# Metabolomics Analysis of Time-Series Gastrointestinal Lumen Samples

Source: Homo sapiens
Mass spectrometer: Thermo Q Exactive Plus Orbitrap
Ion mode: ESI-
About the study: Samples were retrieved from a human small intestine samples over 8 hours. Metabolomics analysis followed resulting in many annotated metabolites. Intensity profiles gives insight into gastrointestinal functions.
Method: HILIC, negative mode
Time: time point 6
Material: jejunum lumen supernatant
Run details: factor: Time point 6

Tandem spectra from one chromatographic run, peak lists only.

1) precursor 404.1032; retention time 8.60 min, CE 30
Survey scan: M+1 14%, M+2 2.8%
mz = [61.9868, 255.1691, 197.8988, 305.3218, 114.0950]
intensity = [10000, 453, 397, 368, 362]

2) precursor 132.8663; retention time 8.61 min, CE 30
mz = [132.8663, 115.0022, 59.0123, 71.0122, 89.0232]
intensity = [10000, 328, 238, 202, 192]

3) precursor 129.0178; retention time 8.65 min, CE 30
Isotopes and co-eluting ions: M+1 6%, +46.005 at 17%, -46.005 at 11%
mz = [125.8432]
intensity = [10000]

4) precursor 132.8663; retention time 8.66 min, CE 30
mz = [132.8662, 71.0121, 82.2393, 120.5743]
intensity = [10000, 330, 214, 190]

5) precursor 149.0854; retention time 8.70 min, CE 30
mz = [86.1892, 73.0393, 82.7694, 139.4686, 73.1554, 100.8651, 52.2733]
intensity = [10000, 8828, 8477, 8320, 8301, 8281, 7637]

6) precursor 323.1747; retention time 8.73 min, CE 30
mz = [87.0072, 150.0917, 85.0279, 101.0228, 323.1745, 127.0385, 131.0751, 216.0262, 99.0434, 154.9969]
intensity = [10000, 6470, 3369, 703, 635, 615, 474, 400, 388, 338]

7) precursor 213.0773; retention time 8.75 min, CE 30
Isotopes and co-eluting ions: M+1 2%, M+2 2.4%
mz = [213.0769, 145.0604, 64.9688, 127.0498, 149.1151, 63.9608, 147.0992, 92.0488]
intensity = [10000, 4697, 1072, 944, 884, 577, 314, 192]

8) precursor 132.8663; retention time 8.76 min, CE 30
mz = [132.8662, 115.0020, 71.0123, 81.9602]
intensity = [10000, 2161, 1742, 243]

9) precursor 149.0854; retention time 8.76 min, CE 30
mz = [59.0121, 78.9898, 68.2744]
intensity = [10000, 7964, 7749]

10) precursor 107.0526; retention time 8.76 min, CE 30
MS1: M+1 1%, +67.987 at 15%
mz = [75.0294, 73.0138, 107.0526, 61.0419]
intensity = [10000, 5049, 3816, 309]

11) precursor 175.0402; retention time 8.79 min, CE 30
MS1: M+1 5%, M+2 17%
mz = [107.0525, 75.0295, 146.9597, 73.0138, 115.0022]
intensity = [10000, 786, 686, 652, 267]

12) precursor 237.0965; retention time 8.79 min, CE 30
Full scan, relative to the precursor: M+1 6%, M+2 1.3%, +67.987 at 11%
mz = [107.0525, 237.0968, 75.0294, 73.0137]
intensity = [10000, 963, 432, 417]

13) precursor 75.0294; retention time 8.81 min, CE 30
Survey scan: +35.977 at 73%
mz = [75.0294, 61.8529]
intensity = [10000, 519]

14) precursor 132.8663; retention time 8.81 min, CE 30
mz = [132.8663, 115.0020, 71.0124, 72.9912]
intensity = [10000, 3533, 2037, 273]

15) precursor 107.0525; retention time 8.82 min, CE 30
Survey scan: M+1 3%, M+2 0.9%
mz = [75.0294, 73.0137, 107.0526]
intensity = [10000, 4019, 3435]

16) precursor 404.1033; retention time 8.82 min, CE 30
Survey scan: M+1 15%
mz = [61.9868]
intensity = [10000]

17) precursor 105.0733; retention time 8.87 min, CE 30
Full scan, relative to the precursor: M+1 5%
mz = [105.0732, 72.9914, 51.6460]
intensity = [10000, 1083, 761]

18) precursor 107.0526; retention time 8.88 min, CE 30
mz = [75.0293, 73.0135, 55.9581]
intensity = [10000, 3027, 1673]

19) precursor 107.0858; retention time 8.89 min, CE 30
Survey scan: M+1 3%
mz = [107.0859, 75.0292, 50.2676, 99.0650]
intensity = [10000, 2581, 1350, 1326]

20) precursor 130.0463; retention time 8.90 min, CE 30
mz = [130.0464, 52.5317, 60.6224, 90.5798]
intensity = [10000, 792, 731, 720]

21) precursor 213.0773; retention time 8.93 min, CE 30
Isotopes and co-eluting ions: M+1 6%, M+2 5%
mz = [213.0770, 64.9686, 149.1157, 147.1000, 63.9608]
intensity = [10000, 1251, 1071, 428, 258]

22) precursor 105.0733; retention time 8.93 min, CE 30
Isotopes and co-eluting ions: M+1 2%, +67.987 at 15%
mz = [105.0735, 72.9914, 75.0071, 52.0689]
intensity = [10000, 4889, 4636, 2377]

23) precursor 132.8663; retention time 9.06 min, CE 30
mz = [132.8662, 115.0021, 71.0121, 89.8612]
intensity = [10000, 1587, 917, 176]

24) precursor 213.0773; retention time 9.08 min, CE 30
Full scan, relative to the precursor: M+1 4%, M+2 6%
mz = [213.0769, 64.9688, 149.1149, 63.9609, 147.0998, 142.0034, 93.0521, 92.0495, 65.9680, 140.9841]
intensity = [10000, 1167, 929, 457, 243, 156, 144, 132, 119, 114]

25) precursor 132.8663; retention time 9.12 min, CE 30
mz = [132.8662, 115.0018, 71.0122, 63.9451, 87.9140]
intensity = [10000, 1722, 1482, 204, 185]

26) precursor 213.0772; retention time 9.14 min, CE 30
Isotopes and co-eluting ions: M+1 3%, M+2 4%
mz = [213.0770, 64.9687, 149.1153, 147.0992, 63.9607, 93.0523, 142.0037, 203.1381, 137.0459, 163.9049]
intensity = [10000, 1309, 1053, 475, 209, 162, 138, 132, 114, 114]

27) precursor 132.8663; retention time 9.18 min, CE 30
mz = [132.8662, 115.0022, 71.0120, 93.5123, 78.2428]
intensity = [10000, 1851, 1187, 192, 169]

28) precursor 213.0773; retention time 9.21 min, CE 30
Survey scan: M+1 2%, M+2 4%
mz = [213.0770, 64.9687, 149.1148, 63.9609, 147.0991, 142.0036, 193.0520, 91.8964, 56.9852]
intensity = [10000, 1227, 1091, 541, 224, 164, 134, 130, 118]

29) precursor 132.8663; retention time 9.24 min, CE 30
mz = [132.8662, 115.0020, 71.0120]
intensity = [10000, 2253, 1272]

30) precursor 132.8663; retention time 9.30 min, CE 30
mz = [132.8662, 115.0023, 71.0123, 72.9915, 62.9206]
intensity = [10000, 2307, 1769, 354, 208]

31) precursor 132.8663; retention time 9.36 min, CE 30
mz = [132.8663, 115.0021, 71.0122, 72.9918, 125.8405]
intensity = [10000, 6162, 5137, 1229, 319]

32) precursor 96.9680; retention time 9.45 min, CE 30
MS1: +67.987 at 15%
mz = [78.9575, 96.9678]
intensity = [10000, 1404]

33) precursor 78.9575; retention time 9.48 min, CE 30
mz = [78.9575, 62.2724, 58.2393]
intensity = [10000, 170, 167]

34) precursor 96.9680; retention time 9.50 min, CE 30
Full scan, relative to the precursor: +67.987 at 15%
mz = [78.9575, 96.9680]
intensity = [10000, 1320]

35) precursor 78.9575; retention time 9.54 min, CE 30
mz = [78.9575, 60.5981]
intensity = [10000, 190]

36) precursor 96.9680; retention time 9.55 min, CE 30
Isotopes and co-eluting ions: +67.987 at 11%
mz = [78.9575, 96.9680]
intensity = [10000, 1126]

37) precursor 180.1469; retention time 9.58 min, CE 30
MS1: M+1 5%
mz = [138.1249, 180.1469, 163.1203, 137.1189]
intensity = [10000, 1069, 428, 206]

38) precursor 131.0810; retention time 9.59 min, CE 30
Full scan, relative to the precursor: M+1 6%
mz = [131.0809, 110.9242, 77.0898, 88.0359, 105.9182]
intensity = [10000, 417, 394, 390, 372]

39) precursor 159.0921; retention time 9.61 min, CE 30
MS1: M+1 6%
mz = [159.0921, 140.0530, 141.0589, 96.0630, 115.1021, 97.0694, 112.0803, 73.0137, 95.0567, 140.0749]
intensity = [10000, 1273, 1025, 977, 961, 939, 310, 276, 251, 227]

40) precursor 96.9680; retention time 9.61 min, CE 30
mz = [78.9575, 96.9681]
intensity = [10000, 1219]

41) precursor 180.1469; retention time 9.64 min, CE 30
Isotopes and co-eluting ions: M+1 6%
mz = [138.1250, 180.1470, 163.1207]
intensity = [10000, 1305, 502]

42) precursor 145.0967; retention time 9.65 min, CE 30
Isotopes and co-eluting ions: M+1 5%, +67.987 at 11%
mz = [145.0965, 56.0103, 119.8290, 97.6632, 118.8336]
intensity = [10000, 455, 445, 440, 437]

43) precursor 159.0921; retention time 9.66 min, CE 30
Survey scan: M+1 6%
mz = [159.0920, 140.0530, 96.0631, 141.0591, 115.1021, 97.0694, 112.0802, 140.0738, 95.0566, 73.0137]
intensity = [10000, 1152, 1147, 1072, 1031, 873, 378, 318, 259, 208]

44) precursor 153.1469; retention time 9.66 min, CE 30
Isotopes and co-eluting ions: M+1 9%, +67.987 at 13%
mz = [153.1469, 132.3106, 89.7630, 79.6364, 121.5530, 100.9575, 92.3035, 51.3693]
intensity = [10000, 161, 145, 143, 137, 136, 130, 118]

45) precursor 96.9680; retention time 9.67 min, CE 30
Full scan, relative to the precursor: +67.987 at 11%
mz = [78.9575, 96.9680]
intensity = [10000, 1247]

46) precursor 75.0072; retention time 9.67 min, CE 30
mz = [75.0072, 63.3046, 66.1090, 70.6376, 66.2832, 68.1498]
intensity = [10000, 585, 502, 482, 477, 472]

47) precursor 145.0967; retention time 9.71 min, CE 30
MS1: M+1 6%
mz = [145.0964, 125.5931, 115.4984, 67.1613, 115.8051, 72.1696, 77.4153, 94.9645, 89.1493, 63.1882]
intensity = [10000, 849, 817, 803, 768, 745, 734, 725, 720, 676]

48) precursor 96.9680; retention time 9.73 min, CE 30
mz = [78.9575, 96.9677]
intensity = [10000, 1185]

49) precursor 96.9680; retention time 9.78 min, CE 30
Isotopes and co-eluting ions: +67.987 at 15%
mz = [78.9575, 96.9681]
intensity = [10000, 1376]

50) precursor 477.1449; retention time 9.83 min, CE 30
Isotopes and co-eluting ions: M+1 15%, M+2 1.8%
mz = [135.0284, 75.0072, 417.1761]
intensity = [10000, 1774, 270]

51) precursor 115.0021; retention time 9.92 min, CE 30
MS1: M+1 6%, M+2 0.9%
mz = [71.0123]
intensity = [10000]

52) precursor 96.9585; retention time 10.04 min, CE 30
mz = [96.9585, 78.9575, 79.9557]
intensity = [10000, 1841, 618]

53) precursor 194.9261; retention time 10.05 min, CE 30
mz = [96.9585, 75.0073]
intensity = [10000, 217]

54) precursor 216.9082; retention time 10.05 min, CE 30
mz = [96.9585, 145.0967, 216.9093]
intensity = [10000, 502, 303]

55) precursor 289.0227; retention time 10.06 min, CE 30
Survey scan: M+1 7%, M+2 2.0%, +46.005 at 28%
mz = [96.9586, 191.0546, 205.7929, 96.6117, 146.3030, 55.4360]
intensity = [10000, 1973, 302, 293, 282, 269]

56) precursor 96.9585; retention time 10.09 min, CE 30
mz = [96.9585, 78.9575, 79.9558]
intensity = [10000, 907, 621]

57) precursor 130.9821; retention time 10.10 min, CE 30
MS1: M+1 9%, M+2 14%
mz = [52.3927, 100.0428, 74.7454, 60.3009, 74.5089, 52.8644]
intensity = [10000, 9160, 8159, 8110, 7988, 7563]

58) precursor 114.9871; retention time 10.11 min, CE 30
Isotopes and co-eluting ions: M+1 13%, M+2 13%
mz = [102.9871, 81.4096]
intensity = [10000, 201]

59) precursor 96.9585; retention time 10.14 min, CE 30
mz = [96.9585, 78.9574, 79.9558, 60.9015]
intensity = [10000, 2788, 648, 96]

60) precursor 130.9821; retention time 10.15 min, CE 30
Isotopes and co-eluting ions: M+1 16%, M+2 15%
mz = [64.1134, 76.4011, 108.4613]
intensity = [10000, 9521, 9448]

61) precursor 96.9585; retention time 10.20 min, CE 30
mz = [96.9585, 78.9574, 79.9556, 68.0365]
intensity = [10000, 4663, 737, 155]

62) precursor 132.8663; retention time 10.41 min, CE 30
mz = [132.8662, 115.0022, 71.0123, 89.0228, 72.9916]
intensity = [10000, 5898, 3994, 430, 390]

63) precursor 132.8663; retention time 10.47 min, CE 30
mz = [132.8663, 115.0022, 71.0124, 111.0374]
intensity = [10000, 3779, 2573, 251]

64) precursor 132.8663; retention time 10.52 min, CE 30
mz = [132.8661, 115.0019, 71.0125, 67.9766, 51.0239]
intensity = [10000, 2448, 1530, 205, 188]

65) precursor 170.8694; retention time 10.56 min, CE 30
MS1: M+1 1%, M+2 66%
mz = [126.8795]
intensity = [10000]

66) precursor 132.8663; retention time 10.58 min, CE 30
mz = [132.8662, 115.0022, 71.0123, 72.9915, 51.9028]
intensity = [10000, 2952, 2534, 295, 209]

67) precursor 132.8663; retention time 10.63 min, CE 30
mz = [132.8662, 115.0021, 71.0122, 55.9151]
intensity = [10000, 2861, 2092, 193]

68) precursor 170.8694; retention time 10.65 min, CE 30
mz = [126.8794]
intensity = [10000]

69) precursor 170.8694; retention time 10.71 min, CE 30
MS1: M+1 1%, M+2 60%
mz = [126.8795, 142.9649]
intensity = [10000, 212]

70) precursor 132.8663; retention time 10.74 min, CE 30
mz = [132.8663, 115.0023, 71.0123, 72.9916, 97.8915]
intensity = [10000, 3074, 1918, 343, 226]

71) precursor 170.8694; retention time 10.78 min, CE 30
mz = [126.8795]
intensity = [10000]

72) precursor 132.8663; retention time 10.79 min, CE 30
mz = [132.8662, 115.0021, 71.0121, 103.0638, 100.9557]
intensity = [10000, 3215, 1637, 218, 168]

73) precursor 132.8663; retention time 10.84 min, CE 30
mz = [132.8663, 115.0021, 71.0122, 72.9916]
intensity = [10000, 2808, 1931, 237]

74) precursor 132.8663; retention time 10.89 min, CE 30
mz = [132.8663, 115.0022, 71.0123, 71.0085]
intensity = [10000, 2803, 1614, 303]

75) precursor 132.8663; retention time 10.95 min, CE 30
mz = [132.8663, 115.0020, 71.0121, 89.0227, 64.0354]
intensity = [10000, 2455, 2054, 231, 208]

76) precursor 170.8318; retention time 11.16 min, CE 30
mz = [126.8794, 170.8319]
intensity = [10000, 5557]

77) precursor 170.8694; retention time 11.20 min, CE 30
mz = [126.8795, 142.9651]
intensity = [10000, 210]

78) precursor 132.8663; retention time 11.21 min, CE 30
mz = [132.8662, 115.0022, 71.0121, 52.9122]
intensity = [10000, 1766, 1261, 156]

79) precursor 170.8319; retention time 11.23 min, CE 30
mz = [126.8794, 170.8317]
intensity = [10000, 5117]

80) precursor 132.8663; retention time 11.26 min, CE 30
mz = [132.8662, 115.0018, 71.0121, 78.1102, 80.1016]
intensity = [10000, 1304, 1088, 168, 166]

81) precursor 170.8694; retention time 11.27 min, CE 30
mz = [126.8795]
intensity = [10000]

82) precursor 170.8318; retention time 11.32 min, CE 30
mz = [126.8794, 170.8317]
intensity = [10000, 6177]

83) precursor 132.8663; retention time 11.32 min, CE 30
mz = [132.8663, 115.0020, 71.0122, 72.9913]
intensity = [10000, 1753, 1135, 261]

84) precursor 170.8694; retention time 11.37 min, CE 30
mz = [126.8795]
intensity = [10000]

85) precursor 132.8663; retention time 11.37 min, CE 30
mz = [132.8663, 115.0024, 71.0122, 128.0231, 87.0136]
intensity = [10000, 1370, 962, 174, 159]

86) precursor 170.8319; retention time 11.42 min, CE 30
mz = [126.8795, 170.8316]
intensity = [10000, 5757]

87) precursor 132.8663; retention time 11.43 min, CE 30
mz = [132.8663, 115.0020, 71.0122]
intensity = [10000, 1299, 779]

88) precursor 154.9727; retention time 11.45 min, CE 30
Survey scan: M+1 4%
mz = [110.9828, 66.9930, 154.9729]
intensity = [10000, 2068, 1859]

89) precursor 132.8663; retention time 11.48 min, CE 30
mz = [132.8662, 115.0020, 71.0121, 111.5230, 57.1075, 100.3344]
intensity = [10000, 1057, 690, 191, 168, 158]

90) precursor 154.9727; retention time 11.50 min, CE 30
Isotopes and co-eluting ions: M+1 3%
mz = [110.9827, 154.9725, 66.9930]
intensity = [10000, 1866, 1788]

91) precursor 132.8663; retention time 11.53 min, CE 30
mz = [132.8663, 115.0022, 71.0122]
intensity = [10000, 1091, 771]

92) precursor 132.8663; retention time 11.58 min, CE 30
mz = [132.8663, 115.0020, 71.0122, 75.0338]
intensity = [10000, 999, 884, 154]

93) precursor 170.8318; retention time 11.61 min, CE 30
mz = [126.8794, 170.8318]
intensity = [10000, 4922]

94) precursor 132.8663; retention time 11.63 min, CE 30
mz = [132.8663, 115.0018, 71.0121, 92.9023, 58.8919]
intensity = [10000, 1030, 370, 153, 141]

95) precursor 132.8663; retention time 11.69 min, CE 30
mz = [132.8662, 115.0020, 71.0120, 76.9653, 83.0010]
intensity = [10000, 917, 368, 151, 144]

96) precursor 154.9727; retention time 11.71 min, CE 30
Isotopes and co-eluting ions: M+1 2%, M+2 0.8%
mz = [110.9828, 66.9930, 154.9725]
intensity = [10000, 1730, 1530]

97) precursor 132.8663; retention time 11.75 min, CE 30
mz = [132.8663, 115.0019, 71.0122]
intensity = [10000, 1027, 273]

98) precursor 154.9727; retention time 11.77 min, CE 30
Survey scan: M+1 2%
mz = [110.9828, 66.9930, 154.9728]
intensity = [10000, 1743, 1611]

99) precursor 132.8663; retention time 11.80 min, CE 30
mz = [132.8663, 115.0021, 71.0121, 96.4616, 90.4717, 109.5338, 55.1987]
intensity = [10000, 912, 658, 150, 145, 134, 125]

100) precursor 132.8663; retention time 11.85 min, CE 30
mz = [132.8663, 115.0021, 71.0121]
intensity = [10000, 938, 480]

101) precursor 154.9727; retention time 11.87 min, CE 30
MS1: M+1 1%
mz = [110.9828, 66.9930, 154.9723]
intensity = [10000, 1996, 1779]

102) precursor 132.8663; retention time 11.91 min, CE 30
mz = [132.8663, 115.0020, 71.0123, 96.1199, 79.0757]
intensity = [10000, 682, 501, 123, 113]

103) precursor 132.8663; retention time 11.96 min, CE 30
mz = [132.8662, 115.0023, 71.0121, 51.0618]
intensity = [10000, 727, 518, 118]

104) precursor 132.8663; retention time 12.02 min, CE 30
mz = [132.8662, 115.0019, 71.0122]
intensity = [10000, 861, 286]

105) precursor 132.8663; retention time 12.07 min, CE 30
mz = [132.8663, 115.0020, 71.0121, 50.0289]
intensity = [10000, 922, 692, 144]

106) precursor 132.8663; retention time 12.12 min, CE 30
mz = [132.8662, 115.0019, 71.0121, 72.9910, 61.0848]
intensity = [10000, 765, 455, 116, 110]

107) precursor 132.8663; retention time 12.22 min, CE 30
mz = [132.8662, 115.0018, 71.0123, 73.8714, 70.8537, 90.2978, 72.2177, 124.2382]
intensity = [10000, 941, 278, 161, 134, 128, 127, 125]

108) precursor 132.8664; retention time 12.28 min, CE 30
mz = [132.8663, 115.0017, 71.0122, 63.9026, 69.0065]
intensity = [10000, 726, 554, 133, 117]

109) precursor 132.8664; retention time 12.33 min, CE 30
mz = [132.8663, 115.0020, 71.0121, 84.0964]
intensity = [10000, 529, 322, 120]

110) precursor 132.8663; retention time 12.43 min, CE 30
mz = [132.8663, 115.0018, 71.0121, 63.0253]
intensity = [10000, 864, 501, 145]

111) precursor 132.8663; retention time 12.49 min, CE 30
mz = [132.8663, 115.0019, 71.0122, 107.0106, 95.9524]
intensity = [10000, 806, 302, 143, 132]

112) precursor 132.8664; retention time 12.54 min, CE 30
mz = [132.8663, 115.0022, 71.0123, 74.0634]
intensity = [10000, 917, 614, 144]

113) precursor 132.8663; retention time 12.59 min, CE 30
mz = [132.8663, 115.0021, 71.0123, 115.0546, 79.9549]
intensity = [10000, 1053, 338, 181, 156]

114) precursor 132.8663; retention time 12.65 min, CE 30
mz = [132.8663, 115.0020, 71.0123, 80.9640]
intensity = [10000, 948, 285, 131]

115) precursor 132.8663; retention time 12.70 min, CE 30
mz = [132.8662, 115.0019, 71.0122, 72.9905]
intensity = [10000, 920, 396, 143]

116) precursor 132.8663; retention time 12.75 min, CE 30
mz = [132.8662, 115.0020, 71.0123, 112.7739, 119.5866]
intensity = [10000, 1035, 346, 170, 153]

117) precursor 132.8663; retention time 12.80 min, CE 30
mz = [132.8663, 71.0122, 115.0019, 55.0388]
intensity = [10000, 781, 780, 162]

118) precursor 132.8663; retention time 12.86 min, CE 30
mz = [132.8663, 115.0020, 71.0120, 129.0634, 64.0602, 82.0162]
intensity = [10000, 415, 360, 243, 166, 164]
